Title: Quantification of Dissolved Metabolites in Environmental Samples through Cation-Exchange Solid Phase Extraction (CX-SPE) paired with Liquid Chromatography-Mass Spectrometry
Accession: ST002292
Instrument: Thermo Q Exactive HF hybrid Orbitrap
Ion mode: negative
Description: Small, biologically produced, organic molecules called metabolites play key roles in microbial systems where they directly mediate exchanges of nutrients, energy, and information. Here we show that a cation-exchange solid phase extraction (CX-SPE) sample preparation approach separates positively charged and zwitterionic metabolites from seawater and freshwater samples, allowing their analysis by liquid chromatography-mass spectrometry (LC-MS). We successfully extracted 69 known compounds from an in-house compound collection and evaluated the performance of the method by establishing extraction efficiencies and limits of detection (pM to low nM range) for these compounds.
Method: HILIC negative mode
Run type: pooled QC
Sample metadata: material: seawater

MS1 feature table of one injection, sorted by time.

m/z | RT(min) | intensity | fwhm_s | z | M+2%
181.062 | 2.25 | 5.4e4 | 6 | - | -
153.031 | 2.25 | 5.2e4 | 10 | - | -
194.082 | 2.25 | 5.2e4 | 8 | - | -
126.055 | 2.25 | 5.2e4 | 12 | - | -
61.004 | 2.25 | 5.0e4 | 7 | - | -
283.119 | 2.25 | 4.4e4 | 6 | - | -
312.172 | 2.27 | 1.4e5 | 6 | - | -
243.161 | 2.27 | 1.2e5 | 5 | - | -
224.093 | 2.27 | 9.8e4 | 26 | - | -
169.033 | 2.27 | 8.2e4 | 14 | - | -
256.039 | 2.27 | 7.5e4 | 6 | - | -
215.056 | 2.27 | 4.6e4 | 15 | - | -
256.087 | 2.28 | 1.6e5 | 216 | - | -
143.034 | 2.28 | 1.2e5 | 33 | - | -
127.051 | 2.28 | 9.6e4 | 35 | - | -
188.035 | 2.28 | 8.3e4 | 10 | - | -
212.133 | 2.28 | 6.6e4 | 14 | - | -
503.208 | 2.28 | 4.7e4 | 16 | - | -
251.114 | 2.28 | 4.5e4 | 5 | - | -
179.057 | 2.30 | 2.5e5 | 9 | - | -
119.024 | 2.30 | 1.4e5 | 18 | - | -
228.070 | 2.30 | 1.2e5 | 7 | - | -
72.992 | 2.30 | 1.0e5 | 37 | - | -
110.071 | 2.30 | 1.0e5 | 24 | - | -
149.083 | 2.30 | 8.8e4 | 7 | - | -
95.975 | 2.30 | 8.6e4 | 49 | - | -
128.034 | 2.30 | 8.2e4 | 21 | - | -
255.101 | 2.30 | 7.4e4 | 4 | - | -
191.057 | 2.30 | 7.4e4 | 7 | - | -
227.105 | 2.30 | 7.3e4 | 14 | - | -
237.090 | 2.30 | 7.0e4 | 5 | - | -
193.073 | 2.30 | 6.9e4 | 15 | - | -
115.003 | 2.30 | 6.9e4 | 67 | - | -
140.046 | 2.30 | 6.3e4 | 25 | - | -
242.105 | 2.30 | 6.2e4 | 15 | - | -
232.084 | 2.30 | 6.1e4 | 4 | - | -
227.598 | 2.30 | 6.0e4 | 5 | - | -
183.004 | 2.30 | 5.9e4 | 21 | - | -
218.105 | 2.30 | 5.9e4 | 5 | - | -
223.074 | 2.30 | 5.8e4 | 14 | - | -
214.109 | 2.30 | 5.5e4 | 5 | - | -
212.875 | 2.30 | 5.2e4 | 20 | - | -
101.035 | 2.30 | 5.1e4 | 33 | - | -
115.050 | 2.30 | 5.0e4 | 20 | - | -
129.030 | 2.30 | 4.9e4 | 60 | - | -
203.057 | 2.30 | 4.6e4 | 12 | - | -
251.105 | 2.30 | 4.3e4 | 26 | - | -
153.066 | 2.30 | 4.0e4 | 6 | - | -
156.066 | 2.31 | 9.2e4 | 23 | - | -
355.099 | 2.33 | 1.2e5 | 175 | - | -
227.129 | 2.33 | 8.6e4 | 10 | - | -
144.975 | 2.33 | 5.7e4 | 30 | - | -
217.007 | 2.33 | 5.4e4 | 15 | - | -
61.017 | 2.35 | 1.2e5 | 8 | - | -
61.002 | 2.35 | 9.1e4 | 14 | - | -
196.065 | 2.35 | 8.5e4 | 40 | - | -
420.171 | 2.35 | 5.6e4 | 29 | - | -
215.010 | 2.35 | 4.4e4 | 39 | - | -
182.009 | 2.36 | 4.3e4 | 25 | - | -
151.007 | 2.41 | 1.2e5 | 18 | - | -
212.017 | 2.41 | 6.3e4 | 39 | - | -
238.072 | 2.42 | 2.8e5 | 10 | 1 | -
133.991 | 2.42 | 8.2e4 | 13 | - | -
184.109 | 2.42 | 7.0e4 | 57 | - | -
61.998 | 2.42 | 6.2e4 | 4 | - | -
93.008 | 2.44 | 2.3e5 | 6 | - | -
243.100 | 2.44 | 7.6e4 | 9 | - | -
115.029 | 2.44 | 7.3e4 | 9 | - | -
169.053 | 2.44 | 6.6e4 | 17 | - | -
176.057 | 2.44 | 5.8e4 | 19 | - | -
255.100 | 2.44 | 5.5e4 | 16 | - | -
170.101 | 2.44 | 5.5e4 | 34 | - | -
176.083 | 2.44 | 5.0e4 | 11 | - | -
226.073 | 2.44 | 4.6e4 | 18 | - | -
189.089 | 2.44 | 4.4e4 | 18 | - | -
181.051 | 2.44 | 4.0e4 | 14 | - | -
158.035 | 2.44 | 3.9e4 | 32 | - | -
176.094 | 2.44 | 3.8e4 | 19 | - | -
152.046 | 2.46 | 6.9e4 | 40 | - | -
112.998 | 2.46 | 6.7e4 | 25 | - | -
142.040 | 2.46 | 6.1e4 | 10 | - | -
201.089 | 2.46 | 5.2e4 | 26 | - | -
378.146 | 2.46 | 5.1e4 | 41 | - | -
211.074 | 2.46 | 4.9e4 | 6 | - | -
229.085 | 2.46 | 4.0e4 | 23 | - | -
239.084 | 2.46 | 3.8e4 | 8 | - | -
121.059 | 2.46 | 3.8e4 | 21 | - | -
149.046 | 2.47 | 1.8e5 | 17 | - | -
123.067 | 2.47 | 1.8e5 | 6 | - | -
84.019 | 2.47 | 9.0e4 | 25 | - | -
200.058 | 2.47 | 6.0e4 | 19 | - | -
76.987 | 2.47 | 5.9e4 | 5 | - | -
123.019 | 2.47 | 5.3e4 | 42 | - | -
95.060 | 2.47 | 5.1e4 | 24 | - | -
94.004 | 2.47 | 5.0e4 | 15 | - | -
147.030 | 2.47 | 4.9e4 | 9 | - | -
205.073 | 2.47 | 4.8e4 | 9 | - | -
139.062 | 2.47 | 4.3e4 | 9 | - | -
187.073 | 2.47 | 4.2e4 | 19 | - | -
162.030 | 2.47 | 4.0e4 | 21 | - | -
119.016 | 2.49 | 1.2e5 | 24 | - | -
212.134 | 2.49 | 6.3e4 | 20 | - | -
227.593 | 2.50 | 4.2e4 | 15 | - | -
241.018 | 2.50 | 4.1e4 | 7 | - | -
129.045 | 2.50 | 3.8e4 | 8 | - | -
156.996 | 2.52 | 2.5e5 | 24 | - | -
174.954 | 2.52 | 6.0e4 | 37 | - | -
117.091 | 2.52 | 4.6e4 | 112 | - | -
281.249 | 2.52 | 4.3e4 | 11 | - | -
273.077 | 2.52 | 3.8e4 | 16 | - | -
212.020 | 2.53 | 5.6e4 | 12 | - | -
123.011 | 2.55 | 1.8e5 | 5 | - | -
61.998 | 2.55 | 6.8e4 | 18 | - | -
96.044 | 2.55 | 4.3e4 | 17 | - | -
66.009 | 2.57 | 2.1e5 | 7 | - | -
108.019 | 2.57 | 1.5e5 | 7 | - | -
173.957 | 2.57 | 7.6e4 | 41 | - | -
76.987 | 2.57 | 6.9e4 | 3 | - | -
312.012 | 2.58 | 7.0e4 | 74 | - | -
154.947 | 2.60 | 3.2e5 | 35 | - | -
185.986 | 2.60 | 1.1e5 | 29 | - | -
170.061 | 2.60 | 8.0e4 | 25 | - | -
94.996 | 2.60 | 4.4e4 | 30 | - | -
241.218 | 2.60 | 4.0e4 | 24 | - | -
123.067 | 2.61 | 1.5e5 | 7 | - | -
104.024 | 2.61 | 7.4e4 | 7 | - | -
84.044 | 2.61 | 7.0e4 | 15 | - | -
471.944 | 2.63 | 4.0e4 | 7 | - | -
114.935 | 2.64 | 3.3e5 | 15 | - | -
232.925 | 2.64 | 9.3e4 | 32 | - | -
194.906 | 2.64 | 7.7e4 | 38 | - | -
286.913 | 2.64 | 5.9e4 | 32 | - | -
229.998 | 2.64 | 3.9e4 | 19 | - | -
146.965 | 2.68 | 7.7e4 | 31 | - | -
78.973 | 2.69 | 4.3e4 | 34 | - | -
208.935 | 2.71 | 1.6e5 | 32 | - | -
169.014 | 2.72 | 8.8e4 | 12 | - | -
210.932 | 2.72 | 7.9e4 | 20 | - | -
277.060 | 2.72 | 6.5e4 | 16 | - | -
235.954 | 2.72 | 5.7e4 | 33 | - | -
136.991 | 2.75 | 5.5e4 | 46 | - | -
227.588 | 2.75 | 4.0e4 | 7 | - | -
66.009 | 2.77 | 2.0e5 | 14 | - | -
138.067 | 2.77 | 1.6e5 | 14 | - | -
149.046 | 2.77 | 1.3e5 | 15 | - | -
162.078 | 2.77 | 1.2e5 | 22 | - | -
108.019 | 2.77 | 1.0e5 | 9 | - | -
109.051 | 2.77 | 6.7e4 | 6 | - | -
328.156 | 2.77 | 5.0e4 | 28 | - | -
241.084 | 2.79 | 1.0e5 | 33 | - | -
124.991 | 2.79 | 9.4e4 | 10 | - | -
121.059 | 2.79 | 4.8e4 | 32 | - | -
187.073 | 2.79 | 4.8e4 | 20 | - | -
214.110 | 2.79 | 4.6e4 | 5 | - | -
218.105 | 2.79 | 4.5e4 | 16 | - | -
180.078 | 2.79 | 4.2e4 | 31 | - | -
137.046 | 2.79 | 4.1e4 | 10 | - | -
109.941 | 2.79 | 4.0e4 | 27 | - | -
219.874 | 2.82 | 5.6e4 | 9 | - | -
200.174 | 2.82 | 5.0e4 | 32 | - | -
90.009 | 2.83 | 2.1e5 | 13 | - | -
217.877 | 2.83 | 6.9e4 | 7 | - | -
135.031 | 2.83 | 5.7e4 | 12 | - | -
153.030 | 2.83 | 4.7e4 | 14 | - | -
227.590 | 2.83 | 4.3e4 | 8 | - | -
94.963 | 2.83 | 4.0e4 | 43 | - | -
212.019 | 2.85 | 7.0e4 | 23 | - | -
158.126 | 2.85 | 5.3e4 | 15 | - | -
166.014 | 2.85 | 5.0e4 | 8 | - | -
308.902 | 2.85 | 4.8e4 | 8 | - | -
141.001 | 2.86 | 1.2e5 | 154 | - | -
136.862 | 2.86 | 9.1e4 | 33 | - | -
119.024 | 2.86 | 8.8e4 | 14 | - | -
227.105 | 2.86 | 5.1e4 | 8 | - | -
95.968 | 2.86 | 4.3e4 | 11 | - | -
169.834 | 2.88 | 3.2e5 | 11 | - | -
125.899 | 2.88 | 2.7e5 | 16 | - | -
134.864 | 2.88 | 2.6e5 | 28 | - | -
167.836 | 2.88 | 2.5e5 | 14 | - | -
212.835 | 2.88 | 1.8e5 | 7 | - | -
346.873 | 2.88 | 1.6e5 | 12 | - | -
205.867 | 2.88 | 1.6e5 | 8 | - | -
223.798 | 2.88 | 1.6e5 | 7 | - | -
221.801 | 2.88 | 1.2e5 | 7 | - | -
210.079 | 2.88 | 9.6e4 | 11 | - | -
216.831 | 2.88 | 8.9e4 | 7 | - | -
127.896 | 2.88 | 8.5e4 | 10 | - | -
156.056 | 2.88 | 8.4e4 | 10 | - | -
560.877 | 2.88 | 7.5e4 | 14 | - | -
225.796 | 2.88 | 7.4e4 | 9 | - | -
173.927 | 2.88 | 7.0e4 | 14 | - | -
428.838 | 2.88 | 6.1e4 | 5 | - | -
426.840 | 2.88 | 5.8e4 | 9 | - | -
115.933 | 2.88 | 5.6e4 | 7 | - | -
157.012 | 2.88 | 4.9e4 | 21 | - | -
226.010 | 2.88 | 4.1e4 | 39 | - | -
228.932 | 2.88 | 3.9e4 | 19 | - | -
171.831 | 2.90 | 1.7e5 | 14 | - | -
214.833 | 2.90 | 1.6e5 | 8 | - | -
139.996 | 2.90 | 1.3e5 | 7 | - | -
